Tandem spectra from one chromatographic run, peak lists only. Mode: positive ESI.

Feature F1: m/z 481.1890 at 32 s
{"ms2": {"143.0760": 2.3,"261.0898": 2.8,"263.0693": 3.7,"301.1255": 3.6,"321.1078": 2.6,"361.1552": 2.3,"421.1622": 5.0,"463.1743": 6.5,"464.1884": 2.2,"478.2231": 3.3,"481.1888": 100.0}}

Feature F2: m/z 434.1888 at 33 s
{"ms2": {"112.0413": 2.5,"112.1152": 6.8,"127.0857": 10.1,"140.1205": 2.5,"141.1013": 2.9,"143.1207": 4.7,"159.0585": 7.6,"169.0988": 14.1,"183.1099": 4.9,"186.1246": 4.1,"201.0706": 10.7,"202.0682": 3.4,"203.0847": 2.6,"209.0580": 2.5,"215.1242": 3.9,"235.0575": 3.6,"240.1678": 7.8,"247.1605": 2.6,"257.1973": 5.9,"267.1878": 4.4,"292.1903": 4.9,"306.1351": 5.4,"323.1560": 4.9,"392.1828": 3.1,"416.1860": 2.6,"432.2702": 5.0,"434.1892": 100.0}}

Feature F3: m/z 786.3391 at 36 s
{"ms2": {"97.0284": 23.7,"111.0451": 7.1,"113.0583": 23.7,"117.0538": 9.1,"120.0788": 17.9,"127.0384": 10.3,"143.0701": 47.5,"145.0506": 12.9,"155.0693": 10.3,"161.0776": 5.2,"166.0865": 31.1,"183.0810": 7.0,"185.0808": 22.3,"186.0846": 5.5,"203.0915": 42.8,"204.0946": 14.1,"221.1014": 100.0,"222.1056": 12.9,"223.1049": 8.1,"240.0822": 5.5,"279.1425": 22.7,"330.1086": 9.6,"383.1529": 34.2,"401.1612": 7.0,"441.1953": 34.5,"442.1996": 18.3,"443.2155": 5.5,"481.1933": 5.4,"559.7120": 9.1,"604.2573": 6.4,"622.0263": 11.3}}

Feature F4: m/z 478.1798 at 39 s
{"ms2": {"97.0278": 22.4,"113.0589": 32.4,"120.0803": 26.8,"127.0400": 19.7,"127.0730": 12.5,"139.0818": 14.0,"143.0718": 100.0,"144.0726": 20.3,"147.1099": 18.6,"155.0702": 30.5,"167.0688": 19.2,"185.0807": 75.8,"186.0817": 19.2,"201.1125": 11.7,"203.0919": 58.5,"204.0913": 19.6,"240.0795": 13.2,"261.0931": 18.8,"261.1328": 24.0,"279.1428": 96.5,"280.1442": 20.7,"301.1290": 28.9,"421.1652": 82.5,"463.1814": 23.5,"478.1809": 23.3}}

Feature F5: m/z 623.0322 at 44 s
{"ms2": {"101.0596": 13.8,"113.0613": 7.0,"127.0402": 11.3,"143.0702": 100.0,"143.0915": 8.8,"144.0724": 17.5,"145.0493": 9.7,"161.0803": 17.3,"163.0626": 8.5,"167.0700": 15.6,"168.0724": 7.4,"179.0878": 12.2,"185.0806": 25.6,"203.0912": 15.9,"221.1021": 24.9,"243.1212": 16.0,"247.9357": 6.4,"254.9287": 6.5,"261.1352": 7.9,"269.9392": 11.4,"274.9364": 8.7,"279.1455": 49.0,"280.1451": 12.2,"289.9407": 10.4,"331.9546": 10.7,"333.9535": 10.0,"351.9590": 9.3,"352.9552": 8.7,"393.9709": 19.9,"455.9865": 8.9,"457.9734": 6.9,"475.9927": 8.0,"477.9907": 9.3,"540.0055": 32.0,"558.0173": 14.7,"623.0291": 41.6}}

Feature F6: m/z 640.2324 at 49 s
{"ms2": {"119.0698": 19.2,"143.0698": 100.0,"161.0815": 28.3,"185.0787": 32.2,"221.1021": 32.0,"222.1090": 14.9,"240.0742": 30.4,"243.1270": 15.6,"279.1429": 67.2,"280.1486": 22.5,"330.1096": 24.6,"383.1494": 20.7,"441.1944": 25.9,"603.2529": 14.7,"621.2559": 15.3,"640.2333": 14.3}}

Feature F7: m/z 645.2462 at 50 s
{"ms2": {"143.1149": 3.5,"189.1231": 5.1,"243.0822": 5.9,"279.1392": 6.5,"301.1326": 4.3,"365.1022": 4.9,"463.1772": 21.7,"464.1760": 11.2,"643.2396": 100.0,"645.2465": 14.6}}

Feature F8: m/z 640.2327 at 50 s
{"ms2": {"119.0675": 24.6,"127.0438": 16.5,"143.0706": 93.7,"145.0520": 22.8,"161.0809": 35.8,"185.0871": 29.7,"211.0527": 19.5,"221.1018": 32.0,"240.0755": 28.9,"243.1193": 17.5,"249.0890": 19.0,"261.1425": 28.4,"279.1432": 100.0,"280.1418": 23.9,"330.1092": 17.3,"423.1468": 31.0,"441.1916": 36.5,"442.2014": 16.5,"463.1780": 39.1}}

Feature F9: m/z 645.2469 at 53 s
{"ms2": {"301.1319": 6.5,"423.1400": 7.4,"424.1460": 7.9,"463.1775": 17.6,"464.1810": 7.8,"583.2170": 5.9,"643.2405": 100.0,"645.2517": 6.7}}

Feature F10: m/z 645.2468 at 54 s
{"ms2": {"144.0789": 4.8,"463.1794": 27.8,"464.1843": 10.5,"643.2422": 100.0,"645.2431": 12.5}}

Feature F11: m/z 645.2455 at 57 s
{"ms2": {"301.1263": 6.9,"423.1389": 12.1,"463.1789": 25.6,"464.1864": 6.2,"523.1932": 6.1,"643.2409": 100.0,"645.2519": 15.7}}

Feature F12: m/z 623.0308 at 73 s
{"ms2": {"97.0301": 31.3,"101.0599": 23.0,"109.0274": 15.8,"111.0427": 32.1,"115.0415": 15.7,"127.0388": 19.6,"143.0714": 73.6,"185.0808": 49.7,"203.0912": 56.8,"221.1010": 98.1,"246.9197": 19.0,"269.9358": 17.9,"274.9357": 15.8,"287.9456": 19.1,"290.9254": 22.7,"291.9397": 20.4,"329.9563": 17.1,"331.9529": 36.1,"351.9561": 17.2,"352.9492": 16.3,"373.9651": 16.7,"393.9693": 67.2,"395.9623": 20.3,"411.9820": 16.9,"413.9789": 37.2,"415.9745": 29.2,"416.9546": 20.5,"441.1953": 47.8,"455.9890": 38.0,"457.9904": 20.3,"475.9954": 56.4,"477.9903": 29.2,"540.0042": 99.2,"558.0118": 56.4,"559.0116": 16.1,"623.0303": 100.0}}

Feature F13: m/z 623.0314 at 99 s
{"ms2": {"140.0037": 12.2,"143.0676": 13.1,"161.0831": 11.4,"168.0057": 15.5,"185.0757": 16.4,"203.0956": 15.8,"221.1044": 14.0,"222.1040": 10.6,"247.9321": 19.4,"248.9143": 12.5,"268.9188": 10.7,"269.9353": 15.0,"288.9313": 10.4,"289.9481": 12.2,"290.9274": 16.2,"291.9406": 21.9,"309.9496": 10.9,"329.9594": 13.8,"331.9529": 22.0,"349.9596": 12.4,"351.9631": 20.9,"353.9502": 16.8,"373.9619": 21.3,"391.9778": 16.0,"393.9715": 41.3,"413.9764": 33.0,"415.9770": 22.6,"416.9526": 19.2,"441.2007": 14.2,"455.9839": 22.8,"457.9856": 17.6,"475.9944": 38.9,"477.9889": 20.3,"540.0068": 76.9,"558.0171": 22.2,"623.0308": 100.0}}

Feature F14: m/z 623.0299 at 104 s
{"ms2": {"203.0900": 14.4,"204.9775": 15.1,"221.1031": 16.6,"229.9532": 10.2,"241.9491": 15.7,"245.9372": 11.1,"248.9198": 11.7,"265.9443": 9.9,"274.9302": 10.4,"279.1468": 10.0,"287.9437": 18.4,"289.9464": 22.9,"290.9276": 17.8,"292.9284": 11.7,"311.9449": 23.3,"329.9598": 13.7,"331.9518": 17.0,"333.9461": 14.2,"336.9454": 11.0,"351.9631": 23.3,"353.9620": 22.1,"373.9620": 13.0,"393.9705": 38.5,"394.9764": 11.2,"413.9735": 26.8,"415.9759": 13.8,"416.9646": 12.0,"441.1955": 11.6,"455.9903": 26.7,"457.9775": 23.5,"475.9947": 36.0,"477.9887": 54.8,"540.0070": 80.5,"541.0125": 13.3,"558.0162": 35.7,"623.0318": 100.0}}

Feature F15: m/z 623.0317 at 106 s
{"ms2": {"125.9901": 12.7,"143.0681": 11.6,"185.0750": 11.8,"203.0893": 12.6,"204.9734": 15.5,"221.1023": 22.1,"243.9428": 14.5,"247.9315": 12.0,"267.9442": 12.0,"269.9354": 16.8,"274.9359": 14.8,"287.9491": 14.0,"290.9225": 19.6,"291.9404": 13.0,"292.9205": 13.9,"331.9540": 19.7,"333.9544": 11.3,"349.9644": 16.8,"351.9607": 33.0,"352.9454": 11.0,"353.9548": 17.7,"371.9666": 19.6,"393.9706": 53.1,"413.9798": 28.0,"415.9698": 34.7,"455.9898": 27.1,"457.9763": 16.7,"475.9954": 26.9,"476.9977": 13.3,"477.9858": 60.9,"493.9894": 12.4,"540.0052": 100.0,"541.0108": 20.2,"558.0118": 39.5,"559.0090": 16.8,"623.0319": 66.9}}

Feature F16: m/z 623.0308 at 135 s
{"ms2": {"125.9912": 22.1,"143.0705": 23.4,"183.9500": 15.7,"185.0763": 21.6,"204.9736": 12.5,"212.9205": 12.5,"221.1008": 15.3,"243.9418": 13.7,"245.9413": 16.2,"269.9329": 17.9,"287.9459": 20.1,"289.9445": 27.4,"290.9269": 20.1,"291.9376": 12.0,"292.9252": 12.2,"329.9544": 13.4,"331.9542": 49.5,"333.9512": 22.0,"351.9582": 22.6,"352.9442": 16.3,"353.9534": 22.5,"373.9602": 14.2,"393.9680": 42.8,"398.9635": 10.9,"411.9793": 22.4,"413.9744": 39.7,"415.9710": 15.8,"455.9867": 62.5,"457.9814": 15.5,"475.9940": 46.8,"476.9918": 13.0,"477.9891": 51.2,"540.0070": 87.0,"541.0073": 35.8,"558.0169": 45.9,"623.0335": 100.0}}

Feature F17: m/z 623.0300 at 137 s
{"ms2": {"127.0379": 10.5,"143.0690": 18.2,"149.9495": 9.8,"168.0018": 12.8,"243.9370": 12.4,"246.9189": 10.0,"247.9267": 24.9,"267.9359": 14.9,"274.9315": 9.5,"287.9504": 17.0,"289.9407": 17.5,"291.9378": 21.7,"292.9348": 10.7,"309.9524": 11.5,"311.9493": 17.0,"329.9574": 23.8,"331.9547": 18.2,"336.9524": 11.7,"351.9601": 16.1,"353.9525": 17.1,"391.9822": 19.0,"393.9702": 23.7,"395.9627": 13.4,"411.9825": 15.2,"413.9772": 18.9,"415.9744": 21.4,"455.9882": 24.8,"456.9915": 9.6,"457.9847": 22.6,"475.9920": 16.4,"477.9848": 68.2,"494.0125": 13.4,"540.0042": 71.3,"541.0132": 9.5,"558.0175": 41.1,"623.0320": 100.0}}

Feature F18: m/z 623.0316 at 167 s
{"ms2": {"125.9917": 17.7,"143.0696": 51.7,"161.0804": 14.7,"203.0923": 26.7,"206.9693": 13.9,"221.0989": 27.3,"243.0817": 24.0,"269.9351": 28.7,"270.9777": 14.1,"274.9328": 16.2,"279.1448": 13.9,"287.9455": 13.7,"288.9298": 14.3,"289.9454": 21.6,"290.9317": 23.1,"292.9209": 12.9,"331.9520": 21.2,"332.9371": 15.8,"333.9499": 19.4,"334.9272": 12.9,"351.9636": 23.7,"353.9500": 16.0,"373.9653": 14.9,"393.9687": 54.4,"413.9782": 39.2,"415.9688": 33.5,"416.9642": 15.4,"441.2007": 13.8,"455.9867": 20.8,"475.9927": 44.8,"477.9872": 54.4,"495.9988": 16.0,"540.0064": 100.0,"541.0065": 17.3,"558.0188": 37.0,"623.0309": 64.9}}

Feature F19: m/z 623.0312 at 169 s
{"ms2": {"125.9922": 19.7,"143.0697": 61.4,"167.0741": 17.1,"185.0801": 41.2,"203.0920": 25.1,"221.1051": 30.4,"238.1224": 18.4,"243.0851": 23.6,"247.9335": 39.9,"267.9400": 22.5,"287.9503": 21.0,"289.9468": 14.8,"290.9301": 16.1,"311.9482": 16.2,"331.9536": 39.4,"333.9489": 28.2,"336.9489": 15.3,"349.9632": 16.6,"351.9620": 17.4,"373.9628": 37.6,"383.1553": 14.9,"391.9734": 14.6,"393.9734": 55.6,"396.9459": 18.1,"411.9816": 28.4,"413.9719": 51.5,"415.9740": 50.0,"416.9575": 15.4,"455.9883": 48.4,"457.9852": 22.6,"475.9930": 54.5,"477.9925": 72.9,"540.0057": 89.5,"541.0033": 22.6,"558.0145": 58.9,"623.0322": 100.0}}

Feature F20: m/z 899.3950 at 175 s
{"ms2": {"97.0262": 12.5,"113.0615": 13.4,"143.0697": 100.0,"144.0744": 18.7,"145.0493": 9.1,"155.0686": 15.3,"167.0716": 9.5,"175.0937": 5.4,"185.0791": 42.1,"186.0825": 16.0,"203.0904": 50.0,"204.0949": 7.9,"221.1034": 27.5,"222.1089": 8.4,"243.0846": 9.9,"245.0898": 4.8,"261.1314": 8.8,"279.1432": 69.2,"280.1466": 11.9,"337.1844": 12.8,"338.1931": 8.4,"383.1539": 25.1,"401.1676": 5.3,"441.1961": 37.2,"442.2003": 8.5,"499.2394": 6.8,"567.1917": 5.7,"603.2480": 6.9}}

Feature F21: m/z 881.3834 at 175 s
{"ms2": {"97.0283": 19.9,"111.0446": 5.6,"113.0611": 13.8,"117.0512": 5.6,"127.0370": 6.3,"129.0569": 4.2,"143.0702": 100.0,"144.0732": 8.1,"145.0481": 20.7,"155.0697": 4.4,"163.0601": 6.7,"185.0808": 14.0,"203.0907": 69.5,"204.0967": 15.2,"221.1020": 58.7,"222.1057": 6.5,"279.1413": 18.0,"325.1147": 12.2,"326.1248": 4.7,"347.1429": 3.7,"383.1537": 33.3,"384.1618": 8.0,"441.1947": 23.8,"442.1986": 11.9,"545.2076": 22.0,"546.2153": 3.9,"547.2064": 4.4,"603.2474": 7.6,"604.2472": 3.9,"765.2896": 4.4,"766.2935": 5.4,"823.3328": 5.7}}

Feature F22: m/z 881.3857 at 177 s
{"ms2": {"97.0276": 28.2,"111.0463": 4.6,"113.0597": 13.3,"117.0557": 9.7,"127.0404": 9.3,"143.0697": 100.0,"144.0758": 6.5,"145.0494": 24.7,"155.0688": 8.9,"163.0596": 9.9,"167.0685": 6.3,"185.0809": 29.2,"203.0913": 62.0,"204.1000": 17.9,"221.1022": 83.0,"222.1044": 18.0,"225.0838": 6.6,"261.1306": 5.7,"265.1562": 8.1,"279.1443": 10.6,"325.1124": 23.7,"326.1106": 7.2,"347.1274": 7.9,"373.2782": 4.5,"383.1520": 56.1,"384.1545": 7.1,"441.1969": 18.9,"442.1927": 11.2,"487.1669": 5.0,"545.2030": 11.4,"603.2454": 6.5,"604.2552": 4.4,"649.2171": 5.6,"708.2668": 4.5,"765.2981": 11.9,"823.3235": 5.9}}

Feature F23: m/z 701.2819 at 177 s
{"ms2": {"128.0732": 3.3,"143.0713": 12.5,"185.0786": 5.0,"203.0904": 4.1,"221.1018": 3.0,"238.1301": 5.7,"246.1318": 5.9,"279.1465": 6.8,"383.1526": 6.3,"405.1462": 3.3,"423.1424": 6.7,"441.1891": 4.8,"481.1885": 5.4,"521.2238": 10.8,"522.2221": 4.7,"641.2690": 5.1,"683.2742": 3.4,"701.2840": 100.0}}

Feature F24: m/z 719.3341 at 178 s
{"ms2": {"97.0281": 17.1,"113.0592": 7.3,"117.0520": 9.2,"127.0403": 16.2,"127.0726": 6.0,"141.0522": 7.0,"143.0705": 100.0,"144.0746": 8.7,"145.0499": 21.9,"155.0734": 8.4,"163.0609": 8.3,"167.0703": 7.9,"173.0796": 6.2,"185.0799": 43.4,"186.0788": 8.2,"203.0916": 75.5,"205.0714": 5.8,"221.1020": 58.6,"222.1069": 9.2,"243.1146": 5.1,"261.1320": 6.6,"279.1434": 25.5,"280.1462": 11.3,"325.1113": 12.8,"383.1562": 23.6,"441.1961": 27.9,"442.2003": 10.5,"545.2035": 6.3,"717.2451": 4.8}}

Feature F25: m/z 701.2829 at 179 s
{"ms2": {"101.0620": 4.2,"143.0688": 12.1,"221.1044": 5.3,"221.1321": 4.6,"279.1457": 10.7,"441.1939": 6.2,"463.1873": 6.4,"641.2587": 7.6,"683.2610": 4.6,"701.2823": 100.0}}

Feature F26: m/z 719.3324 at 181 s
{"ms2": {"97.0283": 20.5,"113.0609": 16.1,"114.0670": 4.6,"127.0382": 12.8,"128.0408": 4.5,"131.0750": 6.4,"139.0750": 5.4,"143.0706": 100.0,"144.0740": 10.9,"145.0505": 17.3,"155.0683": 11.1,"161.0783": 7.3,"163.0626": 4.7,"167.0687": 6.3,"173.0812": 8.1,"179.0917": 8.8,"185.0790": 46.5,"201.1060": 7.6,"203.0906": 74.6,"204.0961": 8.3,"221.1018": 50.5,"222.1068": 6.2,"279.1434": 18.8,"280.1545": 6.6,"325.1151": 4.8,"383.1553": 33.2,"441.1963": 23.0,"603.2375": 10.1}}

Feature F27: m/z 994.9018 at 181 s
{"ms2": {"97.0275": 8.4,"99.0425": 5.7,"111.0424": 3.1,"113.0613": 6.0,"117.0525": 5.9,"127.0385": 4.3,"127.0743": 3.1,"143.0703": 100.0,"144.0721": 7.8,"145.0481": 10.6,"146.0574": 3.1,"155.0698": 12.4,"163.0593": 4.3,"173.0796": 8.1,"185.0804": 38.3,"203.0923": 54.7,"204.0953": 6.9,"221.1021": 67.7,"222.1031": 17.3,"279.1437": 26.6,"280.1492": 4.2,"325.1127": 15.6,"383.1535": 31.8,"384.1587": 8.0,"441.1952": 35.3,"487.1645": 3.0,"545.2053": 16.0,"603.2552": 11.4,"604.2502": 7.0,"605.2437": 4.4,"707.2588": 4.6,"765.3017": 5.7,"766.2983": 3.5,"823.3481": 6.9,"824.3501": 3.4}}

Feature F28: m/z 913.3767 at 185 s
{"ms2": {"97.0286": 9.1,"113.0586": 15.3,"127.0450": 6.8,"143.0699": 100.0,"144.0730": 9.3,"145.0476": 9.3,"155.0678": 11.9,"163.0611": 4.9,"167.0717": 6.5,"173.0796": 12.7,"185.0811": 28.9,"186.0838": 5.7,"203.0916": 65.0,"204.0932": 6.9,"221.1012": 57.4,"222.1044": 10.6,"243.1231": 14.1,"279.1445": 36.9,"280.1505": 5.6,"325.1143": 6.8,"326.1174": 6.9,"383.1542": 31.1,"384.1607": 6.4,"385.1570": 5.1,"401.1550": 5.3,"441.1947": 30.3,"442.1993": 10.0,"487.1653": 4.3,"499.2374": 8.1,"545.2075": 14.3,"546.2103": 8.3,"563.2266": 5.6,"603.2554": 16.0,"661.2906": 10.3,"765.2936": 7.3,"823.3445": 4.4}}

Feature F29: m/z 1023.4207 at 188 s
{"ms2": {"97.0268": 8.5,"113.0570": 5.2,"143.0708": 72.2,"144.0744": 12.2,"145.0491": 18.3,"146.0506": 4.7,"163.0559": 6.7,"167.0689": 6.7,"173.0778": 7.8,"179.0897": 10.9,"185.0819": 21.9,"186.0870": 8.8,"203.0914": 71.2,"204.0979": 7.2,"221.1018": 100.0,"222.1038": 12.2,"243.1244": 11.6,"261.1288": 8.5,"279.1433": 36.3,"325.1140": 12.9,"337.1843": 7.0,"383.1547": 22.8,"384.1558": 14.6,"441.1947": 43.7,"499.2422": 6.9,"545.2053": 7.6,"546.2044": 8.3,"603.2438": 20.8,"604.2516": 9.1,"605.2568": 7.6,"633.2773": 9.2,"661.2873": 5.4,"823.3439": 8.0,"870.3077": 4.7,"927.3536": 5.0,"985.4164": 6.9}}

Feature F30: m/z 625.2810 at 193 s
{"ms2": {"101.0713": 4.9,"131.0802": 8.0,"159.0770": 12.6,"173.0569": 7.6,"191.9561": 6.7,"198.0841": 9.2,"201.1200": 5.8,"216.0984": 5.8,"232.9226": 6.2,"248.9133": 5.4,"260.0863": 12.7,"267.9404": 5.2,"269.9379": 4.2,"274.9293": 5.1,"287.9442": 7.0,"291.9348": 5.6,"295.1656": 5.4,"299.1616": 4.7,"331.1230": 12.7,"331.9540": 14.0,"353.9501": 6.8,"393.9720": 9.7,"413.9829": 4.5,"416.2159": 4.6,"417.2172": 5.2,"444.2126": 12.2,"445.2119": 4.7,"455.9861": 4.4,"475.9952": 9.9,"477.9934": 10.5,"493.9990": 4.2,"540.0039": 6.4,"622.0291": 100.0,"623.0287": 42.0,"623.3549": 4.1,"625.2806": 58.2}}

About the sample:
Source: Homo sapiens
MS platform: maXis
Study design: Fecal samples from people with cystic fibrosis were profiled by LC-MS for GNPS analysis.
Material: feces
Clinical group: cystic fibrosis
Study: CF Fecal study
Tags: cystic fibrosis, fecal
MassIVE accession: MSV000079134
